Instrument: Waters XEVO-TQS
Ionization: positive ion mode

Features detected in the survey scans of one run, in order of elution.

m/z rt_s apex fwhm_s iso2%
150.381 492 1.3e7 62 -
445.821 492 1.1e7 55 -
622.618 492 9.9e6 7 -
234.056 494 1.1e7 21 -
234.120 494 1.0e7 6 -
250.509 495 1.3e7 112 -
754.282 495 1.2e7 95 -
145.131 495 1.1e7 86 -
798.511 495 9.7e6 17 -
233.736 496 1.1e7 33 -
233.672 496 1.0e7 5 -
121.122 496 9.7e6 8 -
235.656 496 9.6e6 6 -
666.528 497 1.2e7 61 -
326.113 497 1.1e7 16 -
233.928 497 1.1e7 35 -
754.474 497 1.1e7 18 -
326.626 497 1.0e7 31 -
487.557 497 1.0e7 11 -
235.848 497 1.0e7 18 -
752.042 498 1.1e7 53 -
402.483 498 1.1e7 12 -
270.098 498 1.1e7 14 -
180.663 498 1.0e7 13 -
250.445 500 1.1e7 48 -
709.925 501 1.4e7 134 -
233.800 502 1.3e7 47 -
490.565 502 9.2e6 13 -
251.213 503 1.2e7 33 -
233.672 503 1.0e7 16 -
709.862 504 1.4e7 130 -
754.218 504 1.2e7 76 -
622.554 504 1.2e7 68 -
489.733 505 1.3e7 96 -
710.502 505 1.2e7 96 -
622.618 505 1.0e7 17 -
233.864 506 1.1e7 42 -
487.429 506 1.1e7 14 -
710.374 507 1.3e7 122 -
709.733 507 1.1e7 62 -
685.411 507 8.5e6 18 -
578.516 508 1.4e7 112 -
359.594 508 1.2e7 13 -
144.875 508 1.2e7 59 -
161.584 508 1.1e7 43 -
235.784 508 8.6e6 20 -
753.770 509 1.0e7 12 -
710.694 509 8.7e6 10 -
149.676 510 1.3e7 76 -
144.747 510 1.1e7 88 -
752.106 510 9.2e6 5 -
445.949 512 1.3e7 88 -
388.528 512 1.0e7 32 -
685.283 512 1.0e7 21 -
753.706 512 8.5e6 5 -
269.842 513 9.6e6 13 -
253.197 514 1.2e7 46 -
798.127 514 1.1e7 65 -
798.063 514 1.0e7 58 -
797.807 514 9.6e6 21 -
326.626 514 8.9e6 10 -
666.400 516 1.4e7 123 -
490.437 516 1.3e7 93 -
666.464 518 1.3e7 107 -
577.620 518 9.5e6 17 -
515.530 518 7.9e6 6 -
446.397 520 1.2e7 53 -
578.580 520 1.1e7 70 -
754.410 520 1.1e7 43 -
486.981 520 9.2e6 5 -
233.736 520 9.1e6 6 -
269.906 521 1.0e7 13 -
445.757 521 9.8e6 38 -
562.386 521 8.5e6 11 -
515.082 522 9.0e6 14 -
446.013 523 1.3e7 119 -
759.531 523 1.1e7 7 -
446.461 523 9.9e6 22 -
121.122 523 9.1e6 10 -
665.824 524 1.3e7 109 -
144.683 524 1.1e7 62 -
120.994 524 9.4e6 11 -
490.565 524 9.4e6 13 -
514.890 524 9.0e6 11 -
233.672 524 7.9e6 13 -
753.770 525 1.0e7 5 -
534.605 525 1.0e7 26 -
121.186 525 9.2e6 12 -
798.191 526 1.1e7 69 -
268.370 526 8.0e6 5 -
710.310 527 1.4e7 129 -
533.709 527 1.3e7 97 -
666.656 527 8.3e6 7 -
402.548 527 7.8e6 10 -
149.612 528 8.3e6 10 -
752.106 528 8.2e6 15 -
533.645 529 1.1e7 46 -
622.618 529 1.0e7 21 -
621.658 529 9.5e6 21 -
326.113 529 9.3e6 16 -
240.586 529 8.1e6 17 -
161.649 530 1.4e7 62 -
180.663 530 1.2e7 20 -
269.906 530 9.5e6 8 -
754.538 531 1.0e7 23 -
401.779 531 8.6e6 21 -
180.599 531 8.2e6 10 -
751.914 532 8.1e6 14 -
798.255 533 1.2e7 54 -
181.303 533 7.9e6 8 -
798.383 534 1.1e7 59 -
233.992 534 9.0e6 11 -
798.575 537 9.2e6 6 -
145.195 538 1.1e7 13 -
798.511 538 1.0e7 36 -
445.885 540 1.4e7 74 -
666.592 540 9.6e6 13 -
797.871 541 9.7e6 48 -
178.550 544 1.3e7 52 -
751.978 544 1.2e7 14 -
754.346 544 1.1e7 71 -
751.658 544 1.1e7 40 -
751.850 546 1.1e7 28 -
752.106 546 9.9e6 6 -
751.914 549 1.1e7 8 -
326.177 551 1.4e7 67 -
751.786 551 1.1e7 12 -
239.754 552 1.3e7 6 -
179.254 579 1.3e7 8 -
751.338 580 1.3e7 13 -
798.959 584 1.3e7 20 -
761.707 586 1.3e7 7 -
516.554 589 1.4e7 14 -
798.639 589 1.2e7 5 -
687.971 595 1.3e7 5 -
750.506 597 1.4e7 6 -
687.651 599 1.3e7 6 -
687.843 601 1.3e7 17 -
799.023 602 1.4e7 13 -
688.035 607 1.3e7 14 -
459.967 609 1.4e7 6 -
799.023 616 1.3e7 11 -
750.570 621 1.3e7 12 -
761.387 622 1.4e7 7 -
751.210 624 1.3e7 17 -
460.415 625 1.3e7 10 -
460.223 627 1.4e7 10 -
401.907 632 1.4e7 6 -
750.570 637 1.4e7 12 -
687.459 639 1.3e7 14 -
305.756 645 1.3e7 13 -
613.209 649 1.4e7 31 -
537.357 651 1.4e7 18 -
460.031 651 1.3e7 18 -
537.934 654 1.4e7 15 -
537.485 655 1.3e7 10 -
90.775 655 1.3e7 13 -
460.352 656 1.4e7 14 -
761.195 660 1.3e7 17 -
750.634 661 1.4e7 20 -
305.756 663 1.3e7 12 -
325.857 664 1.3e7 8 -
538.126 666 1.3e7 6 -
537.998 667 1.4e7 10 -
613.145 668 1.3e7 12 -
537.485 675 1.3e7 16 -
834.354 675 1.3e7 7 -
831.410 677 1.4e7 12 -
91.287 678 1.2e7 12 -
325.857 681 1.3e7 12 -
710.054 681 1.2e7 7 -
460.095 682 1.4e7 76 -
537.742 684 1.4e7 29 -
460.223 684 1.3e7 19 -
537.805 688 1.3e7 13 -
325.857 690 1.3e7 6 -
91.287 692 1.3e7 11 -
537.549 692 1.2e7 6 -
613.017 693 1.3e7 40 -
537.421 693 1.3e7 5 -
570.003 693 1.2e7 11 -
761.003 693 1.2e7 8 -
537.677 696 1.3e7 23 -
537.805 696 1.2e7 7 -
91.223 697 1.4e7 30 -
516.682 697 1.3e7 19 -
570.067 700 1.3e7 14 -
834.162 701 1.4e7 20 -
90.839 702 1.3e7 14 -
831.410 702 1.2e7 8 -
538.061 703 1.4e7 52 -
537.613 703 1.2e7 12 -
90.775 705 1.2e7 20 -
760.939 705 1.2e7 7 -
537.485 705 1.2e7 16 -
334.884 706 1.2e7 19 -
537.998 707 1.3e7 32 -
570.003 707 1.2e7 20 -
570.643 709 1.3e7 17 -
750.570 711 1.4e7 29 -
612.953 711 1.3e7 13 -
537.934 711 1.2e7 16 -
570.131 712 1.2e7 14 -
516.682 716 1.3e7 15 -
402.548 716 1.2e7 6 -
460.543 716 1.2e7 11 -
613.081 718 1.3e7 12 -
612.825 721 1.3e7 24 -
90.839 723 1.2e7 12 -
750.570 725 1.3e7 17 -
537.293 725 1.3e7 12 -
268.562 731 1.2e7 15 -
402.548 732 1.3e7 19 -
834.162 733 1.3e7 13 -
612.761 734 1.3e7 13 -
760.747 734 1.2e7 8 -
687.203 734 1.2e7 21 -
537.357 736 1.2e7 16 -
305.756 738 1.3e7 44 -
760.939 738 1.2e7 8 -
831.410 738 1.2e7 22 -
760.875 738 1.1e7 8 -
387.760 741 1.3e7 20 -
570.579 743 1.3e7 21 -
90.775 744 1.3e7 5 -
267.794 744 1.2e7 16 -
687.203 746 1.3e7 4 -
460.543 747 1.3e7 7 -
612.505 750 1.4e7 25 -
570.643 751 1.3e7 18 -
91.223 754 1.4e7 84 -
761.003 757 1.2e7 10 -
760.683 758 1.3e7 31 -
831.410 758 1.3e7 8 -
460.480 759 1.3e7 17 -
90.775 760 1.3e7 8 -
536.525 761 1.3e7 14 -
536.973 762 1.2e7 17 -
750.890 762 1.2e7 10 -
334.884 762 1.2e7 12 -
750.634 762 1.2e7 12 -
537.101 763 1.3e7 10 -
536.909 765 1.2e7 5 -
537.165 765 1.2e7 12 -
751.018 766 1.2e7 8 -
536.845 766 1.2e7 13 -
834.226 768 1.3e7 23 -
536.589 768 1.2e7 7 -
91.031 769 1.4e7 15 -
750.890 769 1.2e7 8 -
90.839 770 1.3e7 62 -
831.410 772 1.4e7 6 -
536.717 772 1.3e7 14 -
487.941 773 1.2e7 8 -
537.037 775 1.1e7 8 -
516.682 777 1.4e7 16 -
761.067 778 1.3e7 5 -
687.203 779 1.3e7 19 -
334.884 780 1.2e7 10 -
267.794 780 1.2e7 8 -
536.973 783 1.2e7 10 -
90.903 784 1.3e7 106 -
387.760 788 1.3e7 22 -
760.939 790 1.4e7 73 -
761.003 790 1.3e7 24 -
750.762 792 1.3e7 21 -
761.131 793 1.2e7 8 -
612.441 794 1.4e7 17 -
834.354 796 1.3e7 7 -
760.875 798 1.4e7 72 -
751.082 800 1.2e7 21 -
334.884 801 1.4e7 16 -
180.535 801 1.3e7 21 -
834.290 804 1.3e7 11 -
751.018 804 1.2e7 7 -
268.562 805 1.3e7 19 -
570.003 806 1.1e7 6 -
834.226 809 1.4e7 39 -
387.760 812 1.4e7 14 -
687.203 812 1.3e7 13 -
570.643 814 1.3e7 14 -
90.839 814 1.2e7 6 -
516.682 815 1.2e7 23 -
267.794 817 1.3e7 6 -
761.003 818 1.3e7 59 -
834.290 819 1.3e7 10 -
750.954 820 1.1e7 12 -
687.267 820 1.1e7 10 -
760.811 821 1.3e7 53 -
335.268 821 1.2e7 7 -
460.608 821 1.1e7 17 -
90.839 824 1.3e7 7 -
761.131 831 1.1e7 14 -
570.643 832 1.2e7 47 -
335.268 832 1.1e7 7 -
570.067 833 1.3e7 20 -
687.203 833 1.3e7 29 -
487.941 833 1.1e7 10 -
834.290 838 1.2e7 16 -
90.839 838 1.2e7 14 -
570.579 845 1.4e7 91 -
268.562 845 1.2e7 13 -
91.223 846 1.3e7 11 -
760.875 847 1.3e7 26 -
834.354 847 1.3e7 12 -
834.418 848 1.1e7 7 -
180.535 849 1.1e7 8 -
761.067 851 1.2e7 46 -
335.140 852 1.1e7 12 -
536.333 853 1.3e7 8 -
834.290 854 1.1e7 15 -
346.342 856 1.2e7 12 -
516.682 858 1.3e7 30 -
305.820 865 1.2e7 6 -
91.223 866 1.3e7 20 -
91.287 866 1.3e7 19 -
761.131 866 1.3e7 15 -
267.794 866 1.2e7 7 -
536.333 870 1.2e7 22 -
834.354 870 1.1e7 10 -
834.290 872 1.2e7 15 -
90.839 881 1.2e7 5 -
536.397 884 1.1e7 8 -
834.290 888 1.2e7 4 -
761.067 889 1.3e7 24 -
687.267 890 1.2e7 14 -
362.858 892 1.2e7 12 -
306.204 894 1.1e7 4 -
